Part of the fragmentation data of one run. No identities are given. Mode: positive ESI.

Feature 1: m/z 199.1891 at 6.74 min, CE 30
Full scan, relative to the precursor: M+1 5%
74.0965 (1), 83.0855 (1), 199.1894 (100)

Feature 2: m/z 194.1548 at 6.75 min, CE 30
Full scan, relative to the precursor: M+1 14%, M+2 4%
98.0604 (1), 135.0445 (4), 194.1546 (100)

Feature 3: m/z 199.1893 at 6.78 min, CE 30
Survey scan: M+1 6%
74.0967 (1), 83.0858 (1), 100.0755 (1), 199.1894 (100)

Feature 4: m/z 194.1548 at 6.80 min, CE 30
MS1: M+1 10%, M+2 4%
98.0603 (1), 135.0446 (3), 194.1546 (100)

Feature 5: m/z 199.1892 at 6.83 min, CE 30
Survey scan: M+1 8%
74.0966 (1), 100.0760 (1), 196.8950 (1), 199.1894 (100)

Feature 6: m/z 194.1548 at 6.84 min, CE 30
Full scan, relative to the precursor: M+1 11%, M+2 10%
135.0446 (3), 194.1547 (100)

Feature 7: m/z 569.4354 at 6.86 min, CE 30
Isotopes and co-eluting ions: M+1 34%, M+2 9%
135.2516 (12), 301.1210 (12), 382.3850 (11), 569.4387 (100)

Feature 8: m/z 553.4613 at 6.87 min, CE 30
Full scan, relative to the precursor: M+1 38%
553.4609 (100)

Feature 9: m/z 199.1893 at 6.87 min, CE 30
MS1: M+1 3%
74.0967 (1), 83.0858 (1), 84.0892 (1), 100.0765 (1), 197.0295 (1), 199.1895 (100)

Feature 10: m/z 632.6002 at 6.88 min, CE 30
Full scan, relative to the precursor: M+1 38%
85.1015 (15), 102.1281 (100)

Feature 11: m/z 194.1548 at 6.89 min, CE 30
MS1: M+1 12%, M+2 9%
98.0602 (1), 135.0446 (3), 194.1546 (100)

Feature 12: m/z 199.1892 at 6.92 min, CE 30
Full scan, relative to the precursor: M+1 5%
74.0969 (1), 199.1894 (100)

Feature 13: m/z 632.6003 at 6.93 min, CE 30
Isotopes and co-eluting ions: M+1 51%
85.1015 (15), 102.1281 (100)

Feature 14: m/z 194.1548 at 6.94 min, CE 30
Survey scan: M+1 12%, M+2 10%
98.0604 (1), 135.0444 (4), 194.1547 (100)

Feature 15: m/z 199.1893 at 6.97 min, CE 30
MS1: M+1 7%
74.0965 (1), 83.0857 (1), 199.1894 (100)

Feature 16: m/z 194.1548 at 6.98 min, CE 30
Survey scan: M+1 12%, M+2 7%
98.0603 (1), 135.0445 (4), 194.1547 (100)

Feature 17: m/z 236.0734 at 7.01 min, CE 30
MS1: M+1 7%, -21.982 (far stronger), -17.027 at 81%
95.0496 (5), 104.0708 (40), 112.0597 (5), 133.1038 (5), 141.0009 (22), 164.8366 (4), 219.0483 (100), 236.0718 (22)

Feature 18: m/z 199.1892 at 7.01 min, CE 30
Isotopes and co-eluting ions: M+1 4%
74.0965 (1), 111.1170 (1), 199.1893 (100)

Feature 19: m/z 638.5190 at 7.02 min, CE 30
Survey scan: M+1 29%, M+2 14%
154.9534 (88), 233.0213 (69), 237.8417 (73), 255.9299 (87), 441.1044 (72), 556.2071 (100)

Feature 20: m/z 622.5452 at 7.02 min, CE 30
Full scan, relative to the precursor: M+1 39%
201.0422 (1), 330.3062 (3), 332.3218 (2), 352.2891 (1), 622.5450 (100)

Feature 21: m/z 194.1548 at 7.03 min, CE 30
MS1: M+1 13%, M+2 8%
98.0602 (1), 135.0445 (4), 194.1546 (100)

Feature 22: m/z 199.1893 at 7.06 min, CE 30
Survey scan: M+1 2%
74.0967 (1), 83.0857 (1), 100.0758 (1), 199.1894 (100)

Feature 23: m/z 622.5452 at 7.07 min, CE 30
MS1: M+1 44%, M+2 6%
272.1610 (1), 272.9739 (1), 273.0699 (1), 622.5455 (100)

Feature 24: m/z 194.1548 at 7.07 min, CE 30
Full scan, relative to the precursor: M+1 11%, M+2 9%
98.0604 (1), 135.0444 (3), 194.1545 (100)

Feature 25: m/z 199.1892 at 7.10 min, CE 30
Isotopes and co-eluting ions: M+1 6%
74.0965 (1), 199.1893 (100)

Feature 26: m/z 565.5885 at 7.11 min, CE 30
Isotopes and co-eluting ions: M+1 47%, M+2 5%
136.0648 (29), 167.1420 (31), 247.2443 (40), 265.2538 (100), 283.2645 (60), 286.2494 (30), 521.0665 (30)

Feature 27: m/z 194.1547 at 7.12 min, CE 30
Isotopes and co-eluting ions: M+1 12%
98.0603 (1), 135.0444 (4), 194.1546 (100)

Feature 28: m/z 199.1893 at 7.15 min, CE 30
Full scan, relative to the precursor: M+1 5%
74.0965 (1), 83.0857 (1), 199.1893 (100)

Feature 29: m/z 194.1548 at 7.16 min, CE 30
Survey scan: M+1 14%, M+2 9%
98.0603 (1), 135.0446 (4), 194.1546 (100)

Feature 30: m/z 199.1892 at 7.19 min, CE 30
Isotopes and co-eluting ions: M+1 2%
74.0965 (1), 83.0856 (1), 100.0761 (1), 199.1893 (100)

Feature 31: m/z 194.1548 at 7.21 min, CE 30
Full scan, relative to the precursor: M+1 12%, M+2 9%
98.0600 (1), 135.0446 (4), 194.1546 (100)

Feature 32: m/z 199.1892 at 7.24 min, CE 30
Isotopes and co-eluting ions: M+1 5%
74.0967 (1), 100.0759 (1), 199.1894 (100)

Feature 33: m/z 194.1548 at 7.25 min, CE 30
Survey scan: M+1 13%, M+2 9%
98.0605 (1), 135.0444 (4), 194.1546 (100)

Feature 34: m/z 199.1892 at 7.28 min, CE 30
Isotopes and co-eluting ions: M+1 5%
74.0967 (1), 100.0760 (1), 199.1894 (100)

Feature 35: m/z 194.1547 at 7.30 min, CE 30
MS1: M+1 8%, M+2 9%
98.0603 (1), 135.0444 (4), 194.1546 (100)

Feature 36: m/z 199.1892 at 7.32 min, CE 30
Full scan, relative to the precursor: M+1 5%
74.0968 (1), 199.1893 (100)

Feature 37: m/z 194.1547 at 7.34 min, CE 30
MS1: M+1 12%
98.0601 (1), 135.0444 (4), 194.1545 (100)

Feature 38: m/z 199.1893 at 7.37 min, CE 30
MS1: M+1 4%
74.0965 (1), 83.0855 (1), 111.1168 (1), 196.8981 (1), 199.1894 (100)

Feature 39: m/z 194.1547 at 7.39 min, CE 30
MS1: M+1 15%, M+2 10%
98.0604 (1), 135.0445 (3), 194.1547 (100)

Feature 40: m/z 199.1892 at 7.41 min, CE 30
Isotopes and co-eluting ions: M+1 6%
74.0966 (1), 83.0858 (1), 100.0761 (1), 196.8985 (1), 199.1894 (100)

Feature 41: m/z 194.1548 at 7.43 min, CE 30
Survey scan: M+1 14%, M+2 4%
98.0604 (1), 135.0444 (4), 194.1546 (100)

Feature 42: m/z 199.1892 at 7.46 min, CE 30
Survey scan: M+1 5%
74.0965 (1), 199.1894 (100)

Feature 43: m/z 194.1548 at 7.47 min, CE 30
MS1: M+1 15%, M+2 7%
98.0603 (1), 135.0446 (4), 194.1546 (100)

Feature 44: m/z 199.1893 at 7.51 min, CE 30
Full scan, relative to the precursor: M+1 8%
74.0966 (1), 83.0858 (1), 100.0757 (1), 199.1894 (100)

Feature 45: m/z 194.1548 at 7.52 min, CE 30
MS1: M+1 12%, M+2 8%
98.0602 (1), 135.0445 (3), 194.1546 (100)

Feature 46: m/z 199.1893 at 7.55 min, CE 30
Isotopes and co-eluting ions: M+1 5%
74.0965 (1), 100.0761 (1), 199.1894 (100)

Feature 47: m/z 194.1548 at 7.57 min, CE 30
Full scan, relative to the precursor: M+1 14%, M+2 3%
98.0604 (1), 135.0446 (4), 194.1546 (100)

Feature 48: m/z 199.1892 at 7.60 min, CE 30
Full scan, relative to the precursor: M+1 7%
74.0966 (1), 100.0761 (1), 199.1894 (100)

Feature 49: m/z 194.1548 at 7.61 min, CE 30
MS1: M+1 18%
98.0604 (1), 135.0445 (4), 194.1546 (100)

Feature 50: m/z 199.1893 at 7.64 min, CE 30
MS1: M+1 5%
74.0967 (1), 84.0892 (1), 199.1894 (100)

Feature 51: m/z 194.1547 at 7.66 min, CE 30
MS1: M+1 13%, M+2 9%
98.0603 (1), 135.0448 (3), 194.1546 (100)

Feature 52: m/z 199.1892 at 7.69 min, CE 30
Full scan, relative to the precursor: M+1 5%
74.0966 (1), 83.0858 (1), 100.0758 (1), 199.1894 (100)

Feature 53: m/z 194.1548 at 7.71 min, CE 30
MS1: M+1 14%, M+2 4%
98.0604 (1), 135.0447 (4), 194.1546 (100)

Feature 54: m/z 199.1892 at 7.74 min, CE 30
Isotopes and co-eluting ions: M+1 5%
74.0966 (1), 199.1893 (100)

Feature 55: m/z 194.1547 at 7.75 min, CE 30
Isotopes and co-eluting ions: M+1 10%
98.0604 (1), 135.0444 (3), 194.1546 (100)

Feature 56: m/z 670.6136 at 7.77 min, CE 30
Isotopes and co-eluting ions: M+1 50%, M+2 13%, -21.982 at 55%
220.8248 (1), 242.0024 (1), 246.2216 (1), 262.9232 (3), 299.1326 (1), 540.4594 (1), 643.2526 (2), 670.6131 (100)

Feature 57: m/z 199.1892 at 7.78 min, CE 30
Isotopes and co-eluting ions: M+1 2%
74.0965 (1), 83.0857 (1), 100.0758 (1), 199.1894 (100)

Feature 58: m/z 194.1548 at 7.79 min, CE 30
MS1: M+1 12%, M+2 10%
98.0601 (1), 135.0446 (3), 194.1546 (100)

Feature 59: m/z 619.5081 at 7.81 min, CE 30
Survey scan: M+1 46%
106.0721 (2), 113.8537 (1), 251.1626 (57), 619.5078 (100)

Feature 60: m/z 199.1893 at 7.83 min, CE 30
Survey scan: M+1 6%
74.0966 (1), 83.0857 (1), 100.0760 (1), 199.1894 (100)

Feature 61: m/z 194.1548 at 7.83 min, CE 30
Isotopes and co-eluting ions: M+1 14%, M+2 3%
98.0603 (1), 135.0445 (4), 194.1546 (100)

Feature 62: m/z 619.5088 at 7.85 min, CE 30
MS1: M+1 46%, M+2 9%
120.0709 (1), 135.1166 (1), 147.1178 (1), 154.8701 (1), 166.1294 (1), 200.8713 (1), 200.8899 (1), 251.1325 (1), 251.1626 (45), 619.5081 (100)

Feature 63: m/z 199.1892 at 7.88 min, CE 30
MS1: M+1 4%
74.0967 (1), 100.0761 (1), 199.1894 (100)

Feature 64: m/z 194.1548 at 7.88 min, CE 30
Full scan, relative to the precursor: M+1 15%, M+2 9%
98.0603 (1), 135.0445 (3), 194.1546 (100)

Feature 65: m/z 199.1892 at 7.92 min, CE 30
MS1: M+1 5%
74.0965 (1), 199.1893 (100)

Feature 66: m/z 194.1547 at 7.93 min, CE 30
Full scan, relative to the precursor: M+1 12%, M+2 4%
98.0602 (1), 135.0443 (3), 194.1546 (100)

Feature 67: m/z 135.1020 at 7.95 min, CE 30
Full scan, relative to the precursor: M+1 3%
70.5128 (100)

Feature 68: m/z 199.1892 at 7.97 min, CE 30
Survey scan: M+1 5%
74.0966 (1), 199.1894 (100)

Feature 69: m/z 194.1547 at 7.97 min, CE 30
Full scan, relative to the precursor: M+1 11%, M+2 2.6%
98.0603 (1), 135.0445 (3), 194.1546 (100)

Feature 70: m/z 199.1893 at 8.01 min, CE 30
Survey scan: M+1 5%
74.0967 (1), 199.1893 (100)

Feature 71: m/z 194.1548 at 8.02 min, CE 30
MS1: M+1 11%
98.0603 (1), 135.0443 (3), 194.1546 (100)

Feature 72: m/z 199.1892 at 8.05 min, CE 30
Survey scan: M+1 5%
74.0966 (1), 83.0856 (1), 100.0758 (1), 199.1894 (100)

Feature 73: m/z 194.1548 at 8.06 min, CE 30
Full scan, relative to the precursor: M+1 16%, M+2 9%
98.0603 (1), 135.0445 (3), 194.1546 (100)

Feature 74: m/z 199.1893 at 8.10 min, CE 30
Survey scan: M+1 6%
74.0966 (1), 199.1893 (100)

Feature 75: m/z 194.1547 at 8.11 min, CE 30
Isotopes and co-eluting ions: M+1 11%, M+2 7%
98.0603 (1), 135.0444 (3), 194.1546 (100)

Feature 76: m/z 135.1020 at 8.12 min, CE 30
85.9468 (100)

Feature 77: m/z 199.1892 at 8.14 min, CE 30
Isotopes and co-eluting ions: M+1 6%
74.0966 (1), 199.1893 (100)

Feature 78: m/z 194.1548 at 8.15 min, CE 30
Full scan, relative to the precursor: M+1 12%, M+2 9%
98.0602 (1), 135.0443 (3), 194.1546 (100)

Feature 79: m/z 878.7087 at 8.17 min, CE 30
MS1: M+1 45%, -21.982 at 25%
200.8899 (1), 512.3588 (3), 716.6530 (1), 878.7087 (100)

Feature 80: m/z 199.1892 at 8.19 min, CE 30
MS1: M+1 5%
74.0966 (1), 84.0892 (1), 199.1893 (100)

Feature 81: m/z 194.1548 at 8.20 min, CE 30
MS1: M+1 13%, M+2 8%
98.0604 (1), 135.0448 (3), 194.1546 (100)

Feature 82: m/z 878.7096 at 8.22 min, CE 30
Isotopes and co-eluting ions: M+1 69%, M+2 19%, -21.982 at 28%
85.0825 (1), 113.9519 (1), 149.9652 (1), 187.1073 (1), 381.3705 (1), 455.0528 (1), 512.3614 (1), 829.6330 (1), 878.7086 (100)

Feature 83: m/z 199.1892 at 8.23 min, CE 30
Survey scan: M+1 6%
74.0966 (1), 83.0857 (1), 100.0758 (1), 111.1169 (1), 199.1893 (100)

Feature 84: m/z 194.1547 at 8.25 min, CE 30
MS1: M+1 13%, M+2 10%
98.0602 (1), 135.0446 (3), 194.1546 (100)

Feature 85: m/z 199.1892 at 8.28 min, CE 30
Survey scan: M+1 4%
74.0965 (1), 83.0857 (1), 111.1168 (1), 199.1893 (100)

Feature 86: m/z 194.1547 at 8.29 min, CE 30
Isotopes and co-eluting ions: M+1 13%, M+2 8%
98.0602 (1), 135.0444 (3), 194.1546 (100)

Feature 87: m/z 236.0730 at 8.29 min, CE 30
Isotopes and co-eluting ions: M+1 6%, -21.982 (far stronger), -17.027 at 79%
95.0489 (6), 104.0710 (39), 135.0844 (5), 141.0010 (23), 151.8719 (4), 171.1206 (4), 219.0482 (100), 236.0726 (23)

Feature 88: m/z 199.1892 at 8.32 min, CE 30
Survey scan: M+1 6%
74.0965 (1), 199.1893 (100)

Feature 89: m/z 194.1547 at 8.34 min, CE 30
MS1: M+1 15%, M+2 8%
98.0603 (1), 135.0446 (4), 194.1546 (100)

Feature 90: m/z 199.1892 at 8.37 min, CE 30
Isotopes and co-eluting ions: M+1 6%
74.0965 (1), 199.1894 (100)

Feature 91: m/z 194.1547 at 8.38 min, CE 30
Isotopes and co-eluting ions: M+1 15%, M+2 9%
98.0603 (1), 135.0446 (3), 194.1546 (100)

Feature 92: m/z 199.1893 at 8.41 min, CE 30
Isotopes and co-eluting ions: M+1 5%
74.0966 (1), 83.0857 (1), 199.1893 (100)

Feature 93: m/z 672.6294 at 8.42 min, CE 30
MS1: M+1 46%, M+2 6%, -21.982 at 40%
120.8829 (1), 385.1447 (1), 400.8285 (2), 672.6284 (100)

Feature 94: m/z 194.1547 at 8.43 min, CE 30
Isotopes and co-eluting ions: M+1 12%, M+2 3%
98.0602 (1), 135.0445 (3), 194.1546 (100)

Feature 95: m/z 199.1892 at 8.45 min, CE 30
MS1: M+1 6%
74.0964 (1), 83.0859 (1), 100.0757 (1), 111.1168 (1), 199.1893 (100)

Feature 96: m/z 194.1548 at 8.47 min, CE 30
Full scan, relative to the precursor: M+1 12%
98.0604 (1), 135.0446 (3), 194.1545 (100)

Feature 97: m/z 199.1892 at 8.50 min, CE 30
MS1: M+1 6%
74.0966 (1), 199.1894 (100)

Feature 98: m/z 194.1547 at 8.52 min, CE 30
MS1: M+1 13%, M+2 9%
98.0603 (1), 135.0449 (3), 194.1546 (100)

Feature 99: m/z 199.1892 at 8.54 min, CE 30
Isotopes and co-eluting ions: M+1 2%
74.0967 (1), 83.0858 (1), 100.0758 (1), 199.1893 (100)

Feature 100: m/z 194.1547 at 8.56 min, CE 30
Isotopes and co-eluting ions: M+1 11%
98.0602 (1), 135.0444 (3), 194.1546 (100)

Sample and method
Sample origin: Homo sapiens
Acquired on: Thermo Q Exactive Plus Orbitrap
Method: CSH, positive mode
Material: jejunum lumen supernatant
Time: time point 4
This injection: factor: Time point 4
Project: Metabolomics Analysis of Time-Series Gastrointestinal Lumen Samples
